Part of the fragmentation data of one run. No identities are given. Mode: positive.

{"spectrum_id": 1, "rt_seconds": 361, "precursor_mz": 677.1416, "mz": [675.6193,675.3641,569.3108,265.1637,254.1401,240.1123,232.1284,221.1370,210.1131,199.1227,188.1018,178.1142,177.1112,175.0920,174.0699,168.1060,166.0896,155.0990,146.0923,144.0758,137.0630,134.0905,133.0850,131.0668,124.0801,117.0891,111.0728,102.0673], "abundance": [87,100,59,60,80,74,96,144,57,58,139,89,538,83,58,100,180,199,364,302,64,62,999,58,379,57,77,454]}

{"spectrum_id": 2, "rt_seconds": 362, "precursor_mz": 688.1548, "mz": [686.6320,686.3790,683.3870,507.2757,481.2634,232.1274,221.1384,219.1176,210.1157,199.1241,190.1187,188.1018,178.1137,177.1116,175.0914,168.1053,166.0891,159.1025,155.0982,146.0918,144.0757,137.0627,134.0882,133.0853,124.0802,117.0900,102.0667], "abundance": [75,102,51,44,40,83,126,41,68,48,48,140,84,550,64,100,218,47,175,223,205,44,44,999,328,40,303]}

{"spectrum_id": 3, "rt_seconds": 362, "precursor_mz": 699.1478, "mz": [699.1400,697.6365,697.3843,437.2369,419.2238,393.2076,331.1712,262.1235,232.1266,221.1367,210.1156,190.1192,188.1008,178.1150,177.1117,175.0934,174.0714,168.1056,166.0885,155.0979,146.0929,144.0763,134.0882,133.0854,131.0621,124.0791,117.0898,102.0675], "abundance": [925,137,113,65,55,59,60,54,98,197,125,73,194,70,600,84,50,123,224,207,285,408,83,999,72,215,61,291]}

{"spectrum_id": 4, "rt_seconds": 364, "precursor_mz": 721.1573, "mz": [721.1538,719.6481,719.3993,701.3878,276.1507,265.1635,254.1395,232.1282,221.1367,219.1185,210.1153,190.1183,188.1026,178.1173,177.1114,175.0908,174.0717,168.1062,166.0884,155.0965,146.0926,144.0760,134.0895,133.0854,124.0799,117.0920,113.0593,102.0668], "abundance": [999,144,118,58,45,55,91,127,151,55,125,58,158,58,550,71,50,67,335,148,245,323,49,837,254,54,42,243]}

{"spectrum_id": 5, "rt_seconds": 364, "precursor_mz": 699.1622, "mz": [697.6367,697.3902,613.3384,525.2845,481.2635,265.1644,254.1372,232.1255,221.1364,210.1138,190.1178,188.1011,178.1152,177.1114,175.0949,168.1059,166.0891,159.1002,155.0991,146.0934,144.0754,137.0613,134.0899,133.0854,124.0800,117.0906,111.0745,102.0666], "abundance": [99,99,66,64,59,92,71,70,133,79,81,247,65,655,89,113,180,72,169,281,394,59,114,999,313,66,76,562]}

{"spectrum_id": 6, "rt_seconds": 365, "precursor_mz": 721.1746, "mz": [719.6504,719.3988,701.3940,657.3730,309.1888,284.1347,265.1655,254.1435,232.1278,221.1370,210.1126,199.1248,190.1219,188.1004,178.1126,177.1114,175.0953,168.1069,166.0888,155.0977,152.0583,146.0927,144.0765,133.0855,131.0685,124.0805,117.0910,102.0670], "abundance": [232,103,44,55,43,42,76,76,76,140,119,50,46,126,64,636,102,104,172,227,44,276,264,999,82,338,51,312]}

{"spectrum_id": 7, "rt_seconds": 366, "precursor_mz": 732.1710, "mz": [732.1613,730.6564,730.4081,701.3954,613.3389,393.2074,265.1618,254.1402,232.1264,221.1381,210.1170,199.1245,188.1022,177.1120,175.0922,168.1060,166.0889,159.0986,155.0987,146.0927,144.0757,134.0890,133.0857,131.0650,124.0801,117.0913,113.0610,102.0672], "abundance": [900,138,91,49,58,49,85,116,103,215,148,93,126,736,120,103,271,64,191,326,430,90,999,49,380,70,54,379]}

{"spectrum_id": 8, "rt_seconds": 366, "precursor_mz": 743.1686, "mz": [743.1672,741.6619,741.4144,657.3633,613.3452,437.2366,265.1630,254.1412,232.1284,221.1379,210.1145,199.1235,196.0843,188.1022,177.1113,175.0928,168.1044,166.0889,155.0975,146.0923,144.0760,137.0620,134.0887,133.0854,131.0665,124.0802,117.0903,102.0672], "abundance": [999,169,113,49,44,54,50,58,87,130,117,58,45,185,591,76,69,299,161,213,335,43,67,895,66,231,57,245]}

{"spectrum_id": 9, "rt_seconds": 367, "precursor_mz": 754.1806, "mz": [754.1734,752.6733,752.4192,657.3734,309.1912,265.1640,254.1415,232.1285,221.1367,210.1149,199.1211,190.1184,188.1021,178.1143,177.1108,175.0929,168.1050,166.0896,155.0977,146.0926,144.0754,137.0615,134.0898,133.0854,124.0798,117.0894,113.0588,102.0673], "abundance": [999,257,145,71,57,70,71,113,192,135,76,54,252,64,759,82,129,290,220,295,382,55,59,934,327,72,52,316]}

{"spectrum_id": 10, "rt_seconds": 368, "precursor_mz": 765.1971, "mz": [763.6771,763.4258,657.3632,265.1602,232.1280,221.1369,210.1145,199.1232,196.0856,190.1176,188.1015,178.1161,177.1109,175.0935,168.1048,166.0884,155.0975,146.0933,144.0758,137.0612,134.0884,133.0853,131.0661,124.0801,117.0901,115.0748,113.0586,102.0664], "abundance": [153,82,52,49,70,187,90,81,45,55,129,49,612,80,115,225,204,248,271,67,49,999,81,277,61,46,67,359]}

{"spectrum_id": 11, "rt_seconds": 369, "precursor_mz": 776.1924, "mz": [776.1871,774.6829,774.4286,265.1638,254.1405,232.1281,221.1370,210.1142,199.1238,190.1181,188.1008,178.1147,177.1112,175.0926,174.0722,168.1053,166.0881,159.1004,155.0977,146.0929,144.0755,137.0614,134.0894,133.0856,131.0647,124.0801,117.0910,102.0670], "abundance": [964,218,103,97,61,90,212,105,81,104,194,86,595,67,51,218,255,57,219,248,386,60,66,999,51,348,98,272]}

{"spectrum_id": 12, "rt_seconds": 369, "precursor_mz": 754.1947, "mz": [752.6740,751.9036,751.1671,657.3690,331.1677,265.1609,254.1412,232.1289,221.1371,210.1145,199.1222,188.1014,178.1131,177.1117,175.0942,168.1055,166.0903,159.0994,155.0984,146.0933,144.0752,137.0633,134.0892,133.0857,124.0798,117.0888,113.0574,102.0668], "abundance": [145,57,54,59,62,74,54,96,249,185,64,135,79,546,126,126,264,63,188,359,242,62,70,999,418,75,62,276]}

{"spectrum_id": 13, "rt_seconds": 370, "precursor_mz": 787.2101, "mz": [785.6879,785.4382,265.1630,243.1210,232.1284,221.1377,212.1329,210.1153,199.1232,199.0928,190.1197,188.1017,178.1140,177.1113,175.0926,168.1057,166.0897,157.0851,155.0976,146.0931,144.0760,137.0618,134.0892,133.0855,124.0797,117.0905,113.0597,102.0669], "abundance": [183,73,65,41,53,155,50,80,84,51,55,180,52,692,77,119,231,52,191,258,291,43,63,999,386,46,50,267]}

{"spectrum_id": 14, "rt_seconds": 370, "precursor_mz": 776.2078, "mz": [774.6862,774.4357,287.1447,265.1626,254.1405,232.1288,221.1347,212.1303,210.1131,199.1236,190.1187,188.1024,178.1113,177.1117,175.0924,174.0728,168.1055,166.0887,155.0975,146.0923,144.0760,134.0882,133.0855,131.0681,124.0798,117.0901,113.0579,102.0671], "abundance": [181,73,47,69,69,85,184,48,112,100,64,168,62,689,98,45,105,183,216,269,300,102,999,51,314,76,85,340]}

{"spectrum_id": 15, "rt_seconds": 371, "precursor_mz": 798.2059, "mz": [798.1987,796.6977,796.4447,481.2535,265.1624,254.1411,232.1280,221.1372,210.1141,196.0849,190.1189,188.1020,178.1166,177.1109,175.0902,168.1047,166.0898,159.1007,157.0852,155.0981,146.0934,144.0755,134.0887,133.0853,131.0664,124.0799,117.0912,102.0672], "abundance": [664,167,96,56,68,64,84,209,116,54,98,135,58,680,66,100,243,55,51,212,296,272,76,999,80,370,51,245]}

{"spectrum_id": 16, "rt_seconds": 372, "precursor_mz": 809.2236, "mz": [807.7051,807.4483,745.4239,265.1612,232.1287,221.1353,210.1139,199.1222,190.1191,188.1016,178.1167,177.1112,175.0916,168.1050,166.0883,159.1013,157.0842,155.0976,152.0593,146.0931,144.0757,137.0619,134.0895,133.0855,131.0650,124.0800,117.0897,102.0671], "abundance": [123,98,48,66,69,167,139,111,61,125,47,789,94,107,196,58,54,210,50,293,321,73,75,999,74,371,66,335]}

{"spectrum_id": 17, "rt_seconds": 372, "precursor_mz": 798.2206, "mz": [796.6929,796.4411,265.1638,232.1259,221.1376,210.1143,199.1242,190.1184,188.1014,178.1147,177.1113,175.0933,168.1052,166.0896,159.0989,157.0842,155.0971,152.0582,146.0924,144.0761,137.0634,134.0892,133.0854,131.0665,124.0797,117.0908,113.0602,102.0669], "abundance": [146,90,81,103,213,104,128,69,146,66,651,90,116,263,68,53,180,55,296,257,83,59,999,66,303,74,56,296]}

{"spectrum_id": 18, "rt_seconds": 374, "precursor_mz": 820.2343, "mz": [818.7089,818.4493,815.4598,481.2549,393.2083,318.1671,232.1283,221.1379,210.1145,201.1100,199.1243,190.1198,188.1018,178.1161,177.1112,175.0925,168.1060,166.0887,159.1010,155.0978,146.0925,144.0757,134.0888,133.0856,124.0801,117.0913,115.0738,102.0672], "abundance": [217,103,70,66,61,69,110,157,104,73,121,110,226,63,638,128,163,262,65,312,245,294,70,999,357,85,72,319]}

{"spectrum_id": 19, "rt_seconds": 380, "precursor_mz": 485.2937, "mz": [469.2415,425.2215,403.2106,251.0786,233.0690,218.0959,189.0439,177.1110,175.0807,174.0715,166.0894,165.0693,161.0655,160.0813,152.0600,146.0932,139.0487,139.0323,138.0295,137.0609,134.0892,133.0845,131.0596,130.0503,126.0452,124.0799,111.0466,102.0669], "abundance": [300,242,302,278,312,379,433,765,365,963,276,252,304,272,697,649,260,280,244,242,300,999,548,266,244,395,262,530]}

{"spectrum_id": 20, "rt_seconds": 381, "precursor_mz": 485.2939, "mz": [403.2013,277.0962,251.0798,240.1107,233.0691,227.1068,218.0949,196.0877,190.1185,189.0408,183.0558,177.1104,175.0871,174.0712,168.1057,163.0282,161.0652,161.0420,152.0575,146.0934,145.0217,139.0515,139.0323,137.0642,133.0858,131.0567,124.0810,102.0683], "abundance": [213,252,162,230,323,187,177,289,188,243,176,500,234,375,239,178,368,196,500,562,166,163,390,351,999,212,471,384]}

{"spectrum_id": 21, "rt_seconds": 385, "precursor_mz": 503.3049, "mz": [491.2592,437.2323,393.2073,277.0941,262.1260,240.1139,233.0689,221.1349,218.0989,196.0862,189.0432,177.1100,175.0943,174.0726,168.1027,166.0871,152.0580,146.0924,145.0176,144.0753,139.0493,139.0307,137.0609,133.0858,131.0593,124.0796,111.0402,102.0676], "abundance": [227,149,200,288,147,198,314,185,219,215,240,513,169,342,199,333,368,304,165,315,293,165,215,999,345,579,146,306]}

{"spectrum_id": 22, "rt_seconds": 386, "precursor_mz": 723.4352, "mz": [721.4088,721.1981,718.7288,614.3347,393.2022,287.1421,277.0963,254.1405,233.0663,232.1290,221.1368,218.0968,210.1128,188.1013,177.1110,175.0868,174.0706,168.1077,166.0884,159.0999,155.0974,146.0933,144.0753,133.0854,131.0608,129.1016,124.0806,102.0670], "abundance": [204,114,115,96,144,106,166,107,183,172,173,127,163,323,556,158,145,175,377,109,143,233,576,999,108,102,275,185]}

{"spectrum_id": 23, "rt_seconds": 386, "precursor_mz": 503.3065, "mz": [437.2378,419.2206,393.2095,277.0955,262.1214,240.1110,233.0697,218.0989,196.0836,189.0407,177.1120,175.0838,174.0697,166.0855,161.0654,160.0778,155.0987,152.0592,146.0912,144.0767,139.0492,139.0334,137.0604,133.0853,131.0611,124.0795,111.0736,102.0658], "abundance": [102,108,110,203,195,193,306,196,300,116,399,173,355,129,174,97,111,187,429,303,297,143,140,999,212,204,100,449]}

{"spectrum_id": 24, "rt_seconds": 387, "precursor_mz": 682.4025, "mz": [679.5449,679.3819,657.3622,613.3361,569.3145,481.2589,437.2282,277.0927,254.1396,233.0680,232.1282,221.1358,219.1125,218.0978,210.1144,190.1185,188.1017,177.1110,168.1056,166.0887,159.0992,155.0981,152.0580,146.0926,144.0761,133.0854,124.0796,102.0676], "abundance": [71,87,73,66,107,72,75,80,98,90,95,170,79,77,179,80,205,542,91,431,67,114,76,366,353,999,343,321]}

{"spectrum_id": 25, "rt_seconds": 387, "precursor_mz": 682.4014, "mz": [679.5485,657.3685,393.2081,331.1742,277.0905,265.1622,262.1264,254.1437,233.0681,232.1278,221.1365,210.1140,196.0846,190.1187,188.1010,178.1134,177.1123,175.0905,168.1054,166.0892,155.0980,146.0923,144.0760,137.0604,134.0889,133.0857,124.0797,102.0667], "abundance": [140,113,87,94,88,126,105,99,136,118,247,215,97,103,208,88,756,94,175,433,235,333,371,94,104,999,502,435]}

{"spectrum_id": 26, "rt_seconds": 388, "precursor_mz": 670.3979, "mz": [657.3624,613.3329,569.3134,551.3011,481.2554,277.0970,265.1612,254.1410,233.0677,232.1259,221.1369,210.1157,190.1177,189.0428,188.1019,178.1146,177.1103,174.0733,168.1061,166.0900,155.0971,146.0934,144.0760,139.0335,137.0619,133.0856,124.0802,102.0669], "abundance": [74,86,79,59,80,63,70,106,113,81,138,115,79,65,245,77,765,75,65,286,110,269,306,69,73,999,332,380]}

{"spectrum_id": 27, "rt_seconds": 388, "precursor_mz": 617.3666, "mz": [613.3347,569.3122,525.2826,481.2628,437.2319,393.2058,262.1249,233.0692,221.1386,218.0999,210.1158,199.0933,196.0853,189.0426,188.1007,178.1151,177.1110,174.0711,168.1056,166.0886,155.0976,152.0578,146.0930,144.0754,133.0855,131.0573,124.0801,102.0672], "abundance": [110,135,105,101,94,91,115,115,159,101,150,95,107,119,241,86,835,145,157,311,140,104,339,438,999,137,384,480]}

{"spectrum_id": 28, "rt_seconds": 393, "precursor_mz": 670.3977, "mz": [670.3943,658.3676,657.5328,657.3643,525.2899,393.2094,265.1643,262.1290,254.1381,233.0668,232.1274,221.1362,210.1146,199.0937,188.1025,178.1151,177.1109,168.1054,166.0885,161.0465,155.0995,146.0925,144.0757,133.0853,131.0632,124.0803,117.0891,102.0668], "abundance": [121,98,111,197,131,127,101,108,140,173,123,221,199,109,197,106,736,209,445,115,200,444,508,999,110,432,141,507]}

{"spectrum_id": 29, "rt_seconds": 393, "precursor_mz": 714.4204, "mz": [711.3810,701.3797,687.3752,684.9717,614.3449,533.2911,393.2118,375.2000,279.8162,254.1397,232.1277,221.1366,210.1126,199.1250,196.0866,189.0449,188.1021,177.1106,166.0869,155.0986,146.0928,144.0755,137.0596,134.0870,133.0854,131.0658,124.0803,102.0671], "abundance": [197,302,226,174,179,202,173,169,234,199,181,403,564,205,215,191,458,809,609,203,446,714,317,179,999,171,742,273]}

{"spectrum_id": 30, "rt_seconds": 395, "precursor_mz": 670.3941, "mz": [657.1996,569.3098,523.2664,437.2306,375.1968,349.1889,321.1220,284.1332,273.9414,254.1385,233.0675,232.1263,221.1374,219.1182,210.1151,188.1021,177.1114,175.0956,168.1059,166.0889,146.0942,144.0751,137.0612,133.0851,131.0679,124.0796,117.0903,102.0675], "abundance": [143,117,104,113,97,144,98,98,105,106,194,105,176,98,248,471,872,128,221,430,321,375,163,999,114,624,133,315]}

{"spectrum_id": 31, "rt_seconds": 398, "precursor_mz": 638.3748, "mz": [635.3500,613.3435,525.2878,419.2293,331.1692,321.1179,309.1894,303.1130,262.1271,233.0677,221.1396,221.1172,210.1125,190.1217,189.0430,188.1003,177.1111,168.1075,166.0894,155.0975,146.0929,145.0173,144.0754,134.0872,133.0856,131.0692,124.0802,102.0667], "abundance": [161,172,198,255,153,155,150,148,163,243,243,170,207,175,189,373,999,183,534,219,347,152,637,161,912,207,382,828]}

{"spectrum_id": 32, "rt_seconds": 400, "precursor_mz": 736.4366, "mz": [551.2798,504.2691,464.2493,347.1637,240.1090,210.1159,203.1300,201.1186,199.1229,196.0868,190.1185,188.1004,177.1116,175.0874,168.1012,166.0900,152.0538,146.0904,144.0769,136.0724,134.0903,133.0874,131.0600,130.1049,124.0812,120.0830,115.0753,102.0661], "abundance": [240,254,271,221,221,261,221,257,263,286,223,477,459,284,252,614,292,372,999,246,269,862,311,233,502,398,278,619]}

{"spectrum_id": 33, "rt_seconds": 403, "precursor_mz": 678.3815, "mz": [657.3608,525.2775,407.4626,391.2010,276.1560,254.1367,244.1257,233.0682,221.1331,210.1156,195.1163,195.0732,190.1203,189.0444,188.1010,179.0980,177.1104,175.1008,175.0827,168.1029,166.0896,155.0959,146.0901,144.0764,133.0853,131.0658,124.0789,102.0675], "abundance": [213,207,199,230,336,375,213,252,458,222,209,248,256,209,295,244,616,275,267,230,427,236,345,523,999,213,246,455]}

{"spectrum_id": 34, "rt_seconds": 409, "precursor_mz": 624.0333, "mz": [622.0292,558.0140,540.0070,477.9891], "abundance": [999,52,139,51]}

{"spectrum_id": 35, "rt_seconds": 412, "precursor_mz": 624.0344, "mz": [622.0285,558.0162,540.0070,477.9900,393.9689], "abundance": [999,48,141,50,43]}

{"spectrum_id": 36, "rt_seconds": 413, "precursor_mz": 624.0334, "mz": [622.0284,540.0060,477.9887], "abundance": [999,115,61]}

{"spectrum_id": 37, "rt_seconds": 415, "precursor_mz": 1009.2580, "mz": [997.0790,996.5682,840.3674,824.0107,823.5029,773.4881,772.9874,766.9520,716.9439,716.4410,712.3370,711.3466,573.2495,477.2464,469.2346,421.1721,403.1647,345.1421,316.1178,286.1385,277.1148,259.1063,243.1419,231.1032,216.0985,187.1419,129.1017,120.0793], "abundance": [276,439,202,393,217,528,218,217,207,279,225,221,221,234,200,217,224,204,202,215,327,340,276,240,406,245,664,999]}

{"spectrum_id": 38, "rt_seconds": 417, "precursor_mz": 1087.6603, "mz": [1048.0961,1047.0917,1038.6248,1038.5629,997.0918,996.5966,824.4901,824.0140,823.4949,773.9832,772.9649,721.8727,698.4041,630.9326,477.7454,414.2283,356.1455,314.1864,287.0876,259.1060,243.1396,241.0837,215.1393,201.1232,199.0706,187.0743,129.1018,120.0797], "abundance": [348,207,264,240,217,248,207,290,343,240,295,199,350,205,184,182,269,267,194,290,190,243,210,199,221,184,538,999]}

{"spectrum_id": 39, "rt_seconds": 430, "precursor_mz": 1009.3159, "mz": [997.0799,996.5621,939.5455,889.5172,889.0217,840.3906,824.5185,824.0091,823.5091,772.9854,716.9401,716.4368,698.7266,420.2260,356.2259,345.1447,330.1691,326.1683,316.1215,316.0920,286.1363,260.1067,259.1077,249.1238,216.0988,215.1382,129.1013,120.0800], "abundance": [238,241,314,426,383,357,272,312,547,272,384,386,280,310,228,278,249,233,257,233,267,235,323,340,291,278,999,898]}

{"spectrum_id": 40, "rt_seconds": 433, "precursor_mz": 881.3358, "mz": [840.4094,824.0098,823.5120,772.9802,716.9401,716.4413,631.4210,515.2820,356.1412,317.1461,316.1143,299.1395,286.1407,259.1061,226.1166,225.1257,216.0973,215.1388,215.0476,199.1816,199.0721,198.0905,197.1275,187.0683,173.1283,159.0733,129.1027,120.0800], "abundance": [222,359,291,242,240,354,217,247,240,230,254,239,307,265,269,243,616,393,216,243,211,339,240,226,485,251,999,973]}

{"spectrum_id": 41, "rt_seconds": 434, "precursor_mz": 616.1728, "mz": [616.1736,614.1768,558.1666,557.1593,556.1623,555.1783,528.1260,521.1997,505.0113,483.2288,455.1727,443.1902,433.2894,372.9648,359.7695,354.1780,335.8877,332.0905,329.9794,325.1527,317.9083,265.1443,228.9155,157.0117,140.0730,133.0832,124.0810,115.9624], "abundance": [999,139,138,566,69,118,96,73,67,79,67,65,66,64,64,66,65,66,69,69,68,68,91,67,71,120,64,65]}

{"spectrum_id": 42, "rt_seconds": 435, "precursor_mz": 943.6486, "mz": [889.0247,840.3965,834.4583,824.5149,824.0057,823.5040,736.4468,716.9376,716.4319,678.3549,630.9205,469.2124,414.2282,359.1921,356.1472,336.1494,259.1078,258.1375,242.1451,241.0833,227.1078,216.0972,205.1013,201.1242,187.1429,136.0768,129.1015,120.0804], "abundance": [278,364,280,334,272,680,264,280,276,268,429,364,342,274,419,295,637,298,487,268,280,298,291,298,304,399,689,999]}

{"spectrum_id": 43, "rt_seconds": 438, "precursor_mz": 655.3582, "mz": [617.1761,616.1735,614.1785,612.3477,602.6111,558.1644,557.1608,555.1439,540.1584,499.2601,486.8017,476.2826,463.1076,434.2300,426.2463,407.9325,365.2275,322.1414,318.0288,280.1399,270.1459,237.1209,216.1292,209.0986,169.0963,155.0947,150.9318,136.0707], "abundance": [615,999,115,51,49,132,201,73,75,51,54,49,54,58,49,50,109,52,49,62,57,52,83,59,70,49,49,53]}

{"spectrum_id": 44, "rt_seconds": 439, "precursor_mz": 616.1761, "mz": [616.1755,614.1796,559.1688,558.1652,557.1617,556.1735,555.1656,498.1483], "abundance": [999,87,35,181,418,28,23,43]}

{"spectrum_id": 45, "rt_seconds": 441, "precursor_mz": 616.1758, "mz": [616.1754,614.1847,559.1668,558.1657,557.1615,555.1677,498.1529], "abundance": [999,60,29,187,391,39,42]}

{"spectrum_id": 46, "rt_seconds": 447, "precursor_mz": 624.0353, "mz": [622.0291,558.0139,541.0112,540.0051,477.9881], "abundance": [999,51,45,136,52]}

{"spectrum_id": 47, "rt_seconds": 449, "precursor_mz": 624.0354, "mz": [622.0294,558.0154,540.0050,477.9900], "abundance": [999,51,126,52]}

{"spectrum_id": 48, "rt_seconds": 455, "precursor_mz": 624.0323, "mz": [622.0299,558.0128,540.0068,477.9881,455.9844,393.9683], "abundance": [999,62,135,68,42,50]}

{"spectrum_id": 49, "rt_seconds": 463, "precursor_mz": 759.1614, "mz": [749.9375,676.3417,639.0857,624.6927,614.3002,504.7032,485.1952,478.3326,470.2405,412.2409,399.1850,386.1982,357.1809,346.2154,267.0999,256.1552,254.1444,187.0702,185.1628,177.1084,160.0991,159.0940,155.0800,136.0746,130.0677,129.1037,120.0812,110.0702], "abundance": [234,271,226,239,234,218,226,218,282,282,268,266,396,239,284,250,276,324,319,258,300,399,268,226,263,999,430,441]}

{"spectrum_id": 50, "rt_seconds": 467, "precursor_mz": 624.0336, "mz": [622.0292,558.0136,540.0056,477.9877], "abundance": [999,51,136,59]}

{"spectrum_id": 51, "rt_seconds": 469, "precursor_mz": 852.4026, "mz": [844.8281,793.4276,791.4107,757.4399,603.0958,585.2869,555.3048,530.9551,521.2955,514.2445,493.2424,469.2650,439.2021,438.1925,437.1916,426.1565,318.9634,272.1229,258.1663,207.1465,201.1171,201.0845,183.1400,171.1133,157.1290,136.0766,129.1003,120.0830], "abundance": [77,85,86,76,72,90,72,75,76,75,79,105,117,392,999,74,71,104,72,72,109,97,113,78,93,108,140,140]}

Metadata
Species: Homo sapiens
Mass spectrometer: maXis
Material: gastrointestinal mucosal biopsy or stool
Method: aqueous extract, maXis
Data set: Human dataset
